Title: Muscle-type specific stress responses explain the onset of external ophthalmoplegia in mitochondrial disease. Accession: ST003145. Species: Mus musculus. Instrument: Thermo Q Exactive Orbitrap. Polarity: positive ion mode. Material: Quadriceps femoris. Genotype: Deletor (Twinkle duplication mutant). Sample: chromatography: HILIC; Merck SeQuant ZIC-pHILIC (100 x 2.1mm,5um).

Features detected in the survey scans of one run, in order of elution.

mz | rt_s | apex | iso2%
258.129 | 589 | 9.4e5 | -
652.890 | 589 | 6.1e5 | -
362.084 | 589 | 6.1e5 | -
533.909 | 589 | 5.9e5 | -
258.133 | 589 | 5.6e5 | -
58.065 | 589 | 5.5e5 | -
370.938 | 589 | 3.5e5 | -
368.899 | 589 | 2.8e5 | -
185.960 | 589 | 1.9e5 | -
284.107 | 590 | 1.7e6 | -
614.934 | 590 | 1.5e6 | -
125.000 | 590 | 1.2e6 | -
328.946 | 590 | 1.1e6 | -
421.081 | 590 | 9.5e5 | -
620.968 | 590 | 8.5e5 | -
495.953 | 590 | 7.0e5 | -
616.931 | 590 | 6.4e5 | -
64.526 | 590 | 6.3e5 | -
546.095 | 590 | 6.0e5 | -
739.949 | 590 | 5.5e5 | -
745.981 | 590 | 4.9e5 | -
345.078 | 590 | 3.3e5 | -
184.074 | 591 | 2.2e6 | -
259.108 | 591 | 1.5e6 | -
701.992 | 591 | 1.3e6 | -
104.107 | 591 | 1.0e6 | -
255.145 | 591 | 6.3e5 | -
86.096 | 591 | 4.3e5 | -
174.087 | 591 | 4.1e5 | -
457.997 | 591 | 3.3e5 | -
59.073 | 591 | 2.3e5 | -
59.890 | 592 | 5.0e5 | -
148.004 | 592 | 4.1e5 | -
58.065 | 592 | 2.9e5 | -
80.964 | 592 | 2.7e5 | -
789.051 | 594 | 1.7e6 | -
165.974 | 594 | 1.5e6 | -
110.007 | 594 | 4.1e5 | -
187.038 | 594 | 3.8e5 | -
59.890 | 594 | 2.8e5 | -
